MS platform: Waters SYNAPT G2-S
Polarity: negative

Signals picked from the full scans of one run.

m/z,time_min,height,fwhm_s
180.899,13.61,4.8e2,7
184.876,13.61,2.8e2,12
136.909,13.61,2.7e2,7
326.828,13.61,1.8e2,9
440.761,13.62,3.1e2,9
166.909,13.64,4.6e2,12
230.976,13.64,3.8e2,8
358.912,13.64,2.0e2,15
313.061,13.64,1.9e2,18
173.955,13.64,1.5e2,12
145.941,13.64,1.1e2,8
146.938,13.66,2.0e3,16
320.885,13.66,2.0e3,15
102.948,13.66,1.3e3,19
228.955,13.66,7.2e2,13
466.815,13.66,6.5e2,8
262.857,13.66,6.0e2,13
184.965,13.66,4.1e2,7
294.829,13.66,3.9e2,18
218.868,13.66,3.8e2,13
303.859,13.66,3.5e2,5
308.863,13.66,3.1e2,17
612.750,13.66,2.6e2,8
470.790,13.66,2.1e2,11
187.942,13.66,1.9e2,30
171.933,13.66,1.9e2,14
288.883,13.66,1.6e2,20
228.978,13.67,9.8e2,22
278.852,13.67,4.7e2,11
408.788,13.67,3.5e2,11
148.900,13.67,3.3e2,15
180.972,13.67,3.2e2,22
171.958,13.67,2.7e2,12
453.785,13.67,2.5e2,13
352.855,13.67,2.0e2,14
340.816,13.67,1.7e2,12
406.792,13.67,1.2e2,10
194.905,13.69,1.3e3,17
340.835,13.69,1.0e3,16
150.915,13.69,8.3e2,19
276.896,13.69,6.1e2,9
424.781,13.69,3.6e2,7
334.864,13.69,3.2e2,14
482.788,13.69,3.2e2,14
251.994,13.69,2.0e2,9
305.859,13.69,2.0e2,13
132.904,13.69,1.4e2,14
294.869,13.69,1.4e2,11
538.744,13.69,1.3e2,9
414.780,13.69,1.3e2,8
336.858,13.71,2.0e3,12
240.909,13.71,5.0e2,22
476.774,13.71,4.1e2,11
324.863,13.71,3.1e2,17
282.852,13.71,2.9e2,8
554.718,13.71,2.4e2,7
189.932,13.71,2.0e2,5
173.870,13.71,2.0e2,9
560.680,13.71,1.2e2,9
190.873,13.73,3.1e2,10
188.932,13.73,2.4e2,17
484.791,13.73,2.3e2,12
143.935,13.73,2.0e2,13
158.978,13.73,1.6e2,16
392.850,13.73,1.3e2,17
318.889,13.73,1.2e2,8
258.917,13.75,2.8e2,18
335.862,13.75,2.7e2,11
521.771,13.75,2.0e2,15
187.928,13.75,1.4e2,19
298.825,13.77,4.8e2,11
326.843,13.77,4.8e2,13
631.186,13.77,3.6e2,8
339.832,13.77,3.0e2,8
303.862,13.77,2.8e2,16
344.813,13.77,2.2e2,13
534.804,13.77,1.6e2,13
217.860,13.79,3.3e2,13
408.821,13.79,3.1e2,15
631.180,13.79,2.9e2,7
112.985,13.79,1.7e2,24
394.828,13.79,1.3e2,15
259.858,13.79,1.1e2,10
342.814,13.81,9.3e2,17
263.865,13.81,5.0e2,17
264.872,13.81,4.8e2,23
195.887,13.81,1.9e2,14
410.803,13.81,1.7e2,17
352.851,13.81,1.6e2,13
332.860,13.81,1.6e2,20
527.735,13.81,1.4e2,6
152.894,13.82,2.1e3,33
196.884,13.82,1.4e3,30
313.812,13.82,1.9e2,8
412.983,13.84,1.4e2,9
289.885,13.84,1.3e2,21
307.855,13.86,6.7e2,20
348.771,13.86,1.9e2,26
212.984,13.86,1.3e2,10
195.913,13.87,2.5e2,9
133.929,13.87,1.5e2,7
235.925,13.89,4.2e2,21
411.981,13.89,3.5e2,17
196.921,13.89,3.0e2,7
161.925,13.89,1.4e2,12
193.885,13.89,1.4e2,12
500.568,13.89,1.3e2,13
168.889,13.91,1.1e3,41
145.930,13.94,1.0e3,29
101.940,13.94,3.4e2,25
243.880,13.94,1.3e2,17
239.902,13.95,4.2e2,25
416.759,13.95,2.6e2,16
291.869,13.95,1.8e2,7
310.869,13.95,1.7e2,36
341.844,13.95,1.2e2,21
170.886,13.97,2.7e2,8
154.893,13.97,2.5e2,26
150.899,13.97,1.9e2,31
191.020,13.97,1.6e2,6
246.850,13.97,1.3e2,7
178.051,13.97,1.2e2,24
246.867,14.01,1.9e2,12
220.882,14.01,1.6e2,18
406.804,14.01,1.2e2,13
152.919,14.02,3.2e2,14
316.823,14.02,2.0e2,5
268.832,14.02,1.4e2,15
384.758,14.02,1.3e2,9
348.808,14.02,1.1e2,10
130.966,14.04,4.9e2,8
213.886,14.04,1.5e2,10
162.894,14.04,1.4e2,9
406.744,14.04,1.4e2,26
416.755,14.06,2.0e2,9
156.893,14.06,1.8e2,11
247.853,14.06,1.3e2,13
151.923,14.07,2.4e2,22
371.840,14.09,1.8e2,13
180.973,14.09,1.8e2,11
282.854,14.09,1.7e2,9
194.891,14.09,1.6e2,9
400.737,14.09,1.2e2,8
332.798,14.12,3.8e2,7
390.781,14.12,3.3e2,11
400.788,14.12,1.7e2,24
243.877,14.12,1.4e2,7
177.891,14.12,1.1e2,8
272.829,14.14,5.9e2,13
197.892,14.14,4.3e2,16
271.836,14.14,3.1e2,18
185.892,14.14,1.8e2,23
237.888,14.14,1.6e2,13
207.931,14.14,1.2e2,6
151.887,14.15,3.3e2,30
390.777,14.15,3.2e2,13
133.930,14.15,2.0e2,16
384.764,14.15,1.7e2,12
383.812,14.17,1.3e2,5
503.707,14.17,1.2e2,8
352.856,14.17,1.1e2,11
250.846,14.19,3.3e2,35
224.904,14.19,2.7e2,9
309.871,14.19,2.0e2,9
316.828,14.19,1.8e2,11
186.929,14.21,4.6e2,33
389.773,14.21,4.0e2,6
348.815,14.21,2.1e2,11
317.828,14.21,2.0e2,10
256.851,14.21,1.7e2,10
520.680,14.21,1.1e2,12
230.977,14.22,1.7e2,4
503.699,14.22,1.5e2,5
274.824,14.22,1.4e2,33
264.872,14.24,2.4e2,8
383.764,14.24,2.1e2,7
390.768,14.24,1.3e2,8
234.912,14.24,1.3e2,18
239.885,14.24,1.1e2,9
248.846,14.26,1.4e3,44
249.834,14.26,3.4e2,44
370.791,14.26,2.5e2,8
170.889,14.27,2.9e2,24
488.747,14.27,2.3e2,9
371.843,14.27,1.8e2,17
166.895,14.27,1.1e2,6
368.795,14.30,6.5e2,33
245.843,14.30,3.4e2,10
374.807,14.30,3.3e2,15
503.706,14.30,2.1e2,11
154.895,14.30,2.0e2,14
218.910,14.30,1.8e2,10
384.813,14.30,1.1e2,10
167.883,14.32,2.8e2,10
384.759,14.32,2.1e2,9
369.783,14.32,1.5e2,20
347.799,14.32,1.3e2,6
387.776,14.32,1.3e2,9
242.850,14.34,2.0e2,8
384.769,14.34,1.9e2,7
268.832,14.34,1.4e2,8
451.743,14.34,1.3e2,15
497.695,14.34,1.2e2,6
354.818,14.34,1.2e2,14
322.827,14.34,1.2e2,11
391.764,14.34,1.1e2,15
291.864,14.35,2.1e2,35
162.895,14.35,1.9e2,12
412.760,14.35,1.5e2,34
316.825,14.35,1.3e2,20
240.871,14.35,1.2e2,17
153.902,14.37,2.0e2,12
234.869,14.37,1.9e2,15
392.779,14.37,1.5e2,9
242.885,14.37,1.1e2,7
346.813,14.39,1.0e3,42
136.922,14.39,3.8e2,11
481.720,14.39,2.4e2,9
377.797,14.39,2.2e2,35
347.807,14.39,1.7e2,8
386.762,14.41,2.5e2,4
352.834,14.41,1.3e2,9
314.863,14.41,1.2e2,19
402.731,14.41,1.2e2,9
179.882,14.42,2.7e2,5
232.884,14.42,2.2e2,7
392.773,14.42,1.9e2,17
254.917,14.42,1.3e2,9
334.836,14.42,1.2e2,11
161.918,14.42,1.1e2,12
510.725,14.44,1.4e2,13
504.706,14.46,2.1e2,15
369.788,14.46,2.0e2,15
358.835,14.46,1.9e2,9
466.757,14.46,1.6e2,22
213.888,14.49,1.6e2,21
438.712,14.49,1.4e2,16
317.823,14.49,1.4e2,11
481.054,14.49,1.1e2,8
159.893,14.50,1.7e2,18
252.843,14.50,1.6e2,30
405.750,14.50,1.6e2,13
466.062,14.50,1.5e2,17
238.871,14.50,1.5e2,8
406.741,14.50,1.3e2,11
348.771,14.50,1.2e2,6
167.881,14.54,3.2e2,26
347.813,14.54,2.6e2,5
490.741,14.54,1.1e2,6
268.834,14.54,1.1e2,11
487.739,14.55,1.8e2,15
343.810,14.55,1.3e2,6
234.872,14.57,1.6e2,16
191.019,14.57,1.1e2,29
326.841,14.59,2.2e2,9
503.698,14.59,1.9e2,9
259.838,14.59,1.7e2,13
384.759,14.59,1.4e2,12
405.743,14.59,1.1e2,9
256.853,14.61,2.1e2,19
386.762,14.61,1.5e2,10
239.904,14.61,1.5e2,7
481.718,14.61,1.5e2,10
456.799,14.61,1.4e2,17
234.867,14.61,1.4e2,8
576.756,14.61,1.1e2,18
120.056,14.62,1.2e2,8
162.892,14.64,2.0e2,12
443.777,14.64,1.3e2,8
396.785,14.64,1.2e2,8
465.756,14.67,1.9e2,8
317.822,14.67,1.1e2,11
466.764,14.69,2.4e2,32
218.885,14.69,2.3e2,11
347.801,14.69,1.6e2,23
377.795,14.70,1.7e2,10
411.977,14.70,1.4e2,11
195.913,14.70,1.4e2,20
503.703,14.72,1.9e2,15
452.786,14.72,1.8e2,6
196.924,14.72,1.4e2,9
401.762,14.72,1.1e2,5
332.839,14.74,3.7e2,7
390.782,14.74,3.1e2,11
245.840,14.76,1.4e2,13
341.846,14.77,1.2e2,14
494.760,14.79,1.3e2,15
178.049,14.81,1.7e2,13
354.820,14.81,1.3e2,10
236.903,14.85,1.1e2,8
185.892,14.89,1.3e2,9
338.816,14.92,2.3e2,4
